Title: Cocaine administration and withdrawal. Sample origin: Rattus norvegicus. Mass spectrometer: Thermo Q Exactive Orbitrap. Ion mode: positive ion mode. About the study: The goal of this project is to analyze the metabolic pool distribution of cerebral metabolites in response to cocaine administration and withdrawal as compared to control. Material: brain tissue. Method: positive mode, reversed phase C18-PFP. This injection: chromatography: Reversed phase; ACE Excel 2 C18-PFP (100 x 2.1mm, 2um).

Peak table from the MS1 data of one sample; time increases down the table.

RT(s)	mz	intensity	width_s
267	951.9	4.3e4	3
267	940.4	3.7e4	3
267	790.4	3.7e4	2
267	969.1	3.6e4	5
267	751.7	3.2e4	3
267	874.7	3.1e4	4
267	980.2	3.0e4	7
267	876.0	3.0e4	4
267	788.1	2.9e4	4
267	799.8	2.7e4	5
267	669.9	6.5e4	2
267	818.5	5.7e4	3
267	884.5	5.4e4	3
267	887.3	5.4e4	4
267	770.3	5.2e4	3
267	852.1	4.4e4	2
267	783.5	4.4e4	2
267	932.8	4.3e4	2
267	507.0	4.3e4	2
267	856.9	4.1e4	2
267	804.4	3.9e4	4
267	995.1	3.5e4	2
267	792.2	3.3e4	4
267	813.3	3.2e4	3
267	951.4	3.2e4	3
267	947.3	3.1e4	3
267	967.8	3.1e4	5
267	722.2	3.1e4	3
267	236.1	2.8e4	4
267	955.4	2.8e4	2
268	805.4	8.8e4	3
268	810.9	8.6e4	2
268	878.6	7.8e4	3
268	883.9	6.3e4	3
268	884.9	6.1e4	4
268	882.7	4.7e4	2
268	915.5	4.0e4	2
268	789.1	3.8e4	4
268	825.6	3.7e4	3
268	489.8	3.5e4	3
268	670.6	3.4e4	3
268	796.0	3.3e4	4
268	892.7	3.2e4	3
268	513.7	3.2e4	3
268	769.6	3.2e4	2
268	944.5	3.2e4	3
268	494.2	3.1e4	2
268	702.5	3.1e4	3
268	869.9	2.9e4	3
268	900.8	2.8e4	3
268	966.5	2.8e4	2
268	907.1	2.8e4	2
268	809.1	1.1e5	2
268	247.2	1.0e5	2
268	886.6	8.2e4	3
268	819.3	7.7e4	3
268	815.5	7.5e4	3
268	518.0	6.4e4	2
268	876.6	6.0e4	3
268	283.9	4.9e4	3
268	872.9	4.4e4	3
268	826.5	3.7e4	3
268	853.7	3.3e4	3
268	505.0	3.3e4	4
268	851.4	3.3e4	5
268	862.0	3.2e4	3
268	868.6	3.1e4	4
268	470.9	3.0e4	1
268	829.1	2.8e4	3
268	931.8	2.7e4	2
268	832.2	2.7e4	3
268	831.1	2.7e4	2
268	816.7	1.0e5	2
268	818.7	7.5e4	4
268	449.2	6.8e4	2
268	870.5	5.6e4	5
268	815.9	5.6e4	3
268	873.8	4.9e4	3
268	684.5	4.0e4	2
268	258.0	3.5e4	5
268	283.4	3.5e4	6
268	450.6	3.4e4	4
268	834.2	3.3e4	3
268	500.9	3.3e4	5
268	881.6	3.2e4	5
268	519.6	2.9e4	4
268	926.7	2.7e4	3
269	210.2	9.8e4	3
269	529.0	6.3e4	2
269	699.1	5.4e4	2
269	808.7	5.3e4	5
269	433.4	4.4e4	2
269	448.3	4.2e4	3
269	511.7	3.7e4	2
269	211.2	3.4e4	9
269	389.4	3.4e4	5
269	232.2	3.3e4	5
269	257.7	3.2e4	4
269	524.8	3.2e4	2
269	893.7	3.0e4	2
269	384.2	2.7e4	5
269	208.2	1.1e5	3
269	231.2	6.6e4	2
269	255.3	5.0e4	6
269	224.2	4.8e4	5
269	434.5	4.0e4	4
269	269.0	3.0e4	4
270	535.8	4.4e4	2
270	713.9	3.8e4	2
270	522.9	3.0e4	3
270	322.2	7.5e4	2
270	540.0	6.3e4	2
270	527.3	4.4e4	2
270	551.1	8.2e4	2
270	206.2	4.7e4	5
270	728.5	4.1e4	2
270	546.7	3.5e4	2
270	268.2	3.4e4	7
270	533.9	3.2e4	2
270	86.5	3.0e4	8
271	314.1	3.1e4	4
271	542.7	2.7e4	2
271	561.9	6.8e4	2
271	331.0	4.5e4	3
271	743.3	4.3e4	3
271	557.7	4.3e4	2
271	549.3	3.5e4	3
271	544.7	2.9e4	2
272	907.6	8.3e4	3
272	845.7	4.6e4	3
272	553.4	4.4e4	2
272	560.4	3.6e4	2
272	564.4	3.4e4	4
272	330.0	3.4e4	3
272	573.2	7.1e4	2
272	239.1	4.7e4	6
272	900.6	4.0e4	4
272	910.7	3.9e4	3
272	758.1	3.2e4	2
272	569.0	3.1e4	3
272	261.2	3.1e4	4
273	889.5	1.1e5	3
273	894.9	8.1e4	3
273	908.3	7.9e4	3
273	584.1	4.8e4	2
273	902.1	4.6e4	2
273	874.4	4.4e4	2
273	910.3	4.3e4	3
273	585.2	3.7e4	2
273	579.8	3.6e4	1
273	834.9	3.4e4	3
273	932.2	3.1e4	1
273	918.5	2.9e4	4
273	895.4	1.1e5	3
273	890.2	7.8e4	4
273	900.2	6.2e4	3
273	827.7	5.7e4	3
273	902.9	4.7e4	3
273	907.1	4.7e4	2
273	915.9	4.7e4	2
273	567.0	2.8e4	2
273	590.8	2.7e4	3
274	833.3	6.2e4	4
274	822.0	5.4e4	3
274	606.0	4.9e4	1
274	595.0	4.7e4	3
274	928.5	4.4e4	3
274	840.6	4.3e4	2
274	596.4	3.1e4	2
274	842.7	3.0e4	4
274	912.5	3.9e4	3
274	832.9	4.5e4	4
275	847.9	6.0e4	2
275	617.4	4.1e4	2
275	498.3	3.8e4	3
275	604.0	3.1e4	2
275	816.9	2.9e4	4
275	269.2	2.8e4	6
275	973.4	2.8e4	2
275	612.9	2.7e4	2
275	628.1	5.9e4	3
275	316.2	3.2e4	3
275	497.7	2.8e4	3
275	619.3	2.6e4	2
276	131.6	5.5e4	2
276	317.3	3.1e4	4
276	615.2	3.0e4	3
276	811.9	2.7e4	5
276	223.1	8.9e4	3
276	639.2	4.7e4	2
276	626.1	2.8e4	3
277	506.6	4.1e4	3
277	525.5	2.9e4	3
277	523.9	5.4e4	2
277	650.2	4.6e4	3
277	860.9	4.5e4	2
277	846.2	3.2e4	6
277	543.7	3.1e4	3
278	912.2	6.3e4	3
278	533.4	4.1e4	2
278	683.2	4.1e4	1
278	541.4	4.1e4	2
278	670.5	2.7e4	3
279	545.0	4.8e4	2
279	564.5	4.1e4	3
279	569.4	4.0e4	3
279	694.2	3.8e4	3
279	560.5	3.7e4	4
279	705.1	3.0e4	2
279	556.0	2.7e4	3
280	559.3	4.6e4	2
280	568.9	4.4e4	2
280	585.5	8.6e4	2
280	576.7	7.6e4	3
280	578.5	3.8e4	2
280	716.2	3.4e4	3
280	566.2	3.2e4	4
280	94.1	2.9e4	6
280	949.1	2.7e4	2
281	586.4	6.5e4	2
281	580.5	4.9e4	2
281	594.0	4.9e4	3
281	584.0	3.3e4	2
281	603.2	1.0e5	2
281	594.5	4.4e4	3
281	269.3	2.7e4	4
282	611.7	6.0e4	2
282	261.2	4.2e4	3
282	604.8	4.1e4	2
282	270.2	3.9e4	2
282	316.3	3.5e4	3
282	596.2	3.5e4	3
282	592.9	2.7e4	2
282	599.6	4.8e4	2
282	622.5	4.3e4	2
282	179.4	4.2e4	6
282	621.5	4.0e4	3
282	261.1	3.4e4	4
282	761.7	3.2e4	2
282	513.0	3.2e4	2
282	762.5	2.7e4	2
282	620.4	5.6e4	3
282	630.3	5.2e4	3
282	620.9	4.8e4	2
282	617.2	3.8e4	2
282	615.8	3.6e4	2
282	260.0	3.3e4	3
282	626.2	3.3e4	2
282	528.2	3.2e4	3
282	520.2	3.1e4	2
282	627.0	3.1e4	3
282	505.2	3.0e4	3
282	608.1	2.8e4	4
283	629.4	4.5e4	3
283	517.8	3.8e4	3
283	647.2	6.3e4	3
283	535.7	5.2e4	2
283	638.2	4.7e4	1
283	648.4	4.6e4	3
283	631.1	3.9e4	1
283	525.3	3.7e4	2
283	543.1	3.6e4	2
283	627.8	3.6e4	3
283	992.4	2.9e4	3
283	643.6	2.6e4	2
284	636.8	4.4e4	2
284	647.6	4.2e4	3
284	395.0	4.0e4	3
284	379.2	3.3e4	3
284	401.4	5.9e4	2
284	656.5	5.3e4	2
284	549.6	4.3e4	3
284	642.1	3.7e4	3
284	972.0	6.5e4	3
284	557.8	4.1e4	3
284	566.1	3.5e4	1
284	990.1	3.2e4	4
284	556.7	3.0e4	3
284	561.6	2.9e4	4
284	666.7	2.8e4	2
284	564.1	2.7e4	3
284	560.1	2.6e4	3
285	204.4	9.3e4	7
285	228.2	6.9e4	3
285	282.6	3.6e4	4
285	212.3	2.9e4	6
285	244.2	8.4e4	2
285	793.3	6.8e4	2
285	94.3	4.4e4	24
285	204.1	4.4e4	4
285	208.9	3.3e4	3
286	245.2	2.8e4	3
286	587.0	2.7e4	1
286	970.7	5.3e4	3
286	213.1	2.8e4	7
286	268.8	2.7e4	7
286	894.7	2.6e4	3
287	962.2	6.3e4	2
287	995.8	3.8e4	2
288	975.7	8.8e4	4
288	95.0	6.4e4	4
288	409.2	4.8e4	4
288	447.4	2.7e4	6
288	952.0	4.4e4	4
288	985.9	4.0e4	3
288	937.6	3.7e4	4
288	935.1	7.9e4	5
288	986.5	3.8e4	3
288	268.5	2.7e4	7
289	898.8	1.1e5	3
289	923.6	1.1e5	2
289	917.0	7.1e4	1
289	964.7	6.5e4	4
289	925.5	3.4e4	2
289	867.3	9.5e4	3
289	987.0	9.1e4	6
289	932.7	8.8e4	4
289	965.5	8.0e4	3
289	929.6	6.8e4	3
289	958.0	6.5e4	3
289	976.7	5.9e4	4
289	984.7	4.3e4	2
289	951.1	4.2e4	3
289	835.5	3.4e4	3
289	242.1	3.4e4	3
290	978.1	7.0e4	2
290	911.1	5.8e4	3
290	989.1	4.4e4	5
290	968.5	3.5e4	3
290	998.5	1.1e5	4
290	991.8	6.1e4	4
290	948.0	6.0e4	3
290	898.1	3.3e4	1
291	200.8	9.5e4	7
291	164.9	9.1e4	13
291	941.8	6.8e4	3
291	928.2	5.6e4	3
291	957.4	3.9e4	2
291	939.8	3.4e4	4
291	780.8	5.7e4	1
291	206.2	5.2e4	7
291	917.2	4.8e4	2
291	498.1	4.5e4	2
291	937.1	4.4e4	7
291	990.6	4.1e4	2
292	950.0	4.7e4	2
292	935.6	4.1e4	4
292	803.7	3.6e4	4
292	740.0	3.4e4	2
292	895.6	3.3e4	5
292	960.2	7.6e4	2
292	906.9	4.1e4	4
292	881.7	6.2e4	5
293	838.4	2.9e4	7
293	760.1	2.7e4	5
293	356.0	2.6e4	2
293	949.2	4.2e4	3
293	352.1	3.6e4	2
293	293.2	3.6e4	10
293	277.1	3.4e4	7
293	297.2	3.0e4	4
294	376.1	8.9e4	2
294	253.1	7.9e4	4
294	374.1	5.9e4	3
294	404.2	5.5e4	4
294	409.7	4.9e4	3
294	310.7	3.7e4	3
294	892.3	3.6e4	2
294	406.9	3.2e4	3
294	447.2	3.1e4	2
294	413.3	3.0e4	2
294	383.1	2.9e4	4
294	388.2	2.7e4	4
294	240.2	2.6e4	3
294	366.1	2.6e4	3
294	262.9	9.6e4	4
294	376.9	9.0e4	2
294	265.0	8.8e4	4
294	293.9	7.9e4	4
294	408.6	6.9e4	4
294	292.6	5.5e4	4
294	404.6	5.1e4	3
294	365.0	4.8e4	3
294	414.2	3.4e4	3
294	345.2	3.4e4	3
294	373.5	3.2e4	4
294	545.3	3.1e4	4
294	403.7	3.1e4	3
294	382.7	2.8e4	4
294	384.8	2.6e4	3
295	408.1	1.1e5	3
295	390.2	6.1e4	2
295	296.4	5.3e4	4
295	271.0	4.5e4	5
295	410.4	3.4e4	2
295	252.5	3.2e4	4
295	307.0	3.2e4	4
295	264.1	3.1e4	4
295	391.3	2.9e4	3
295	489.1	2.8e4	6
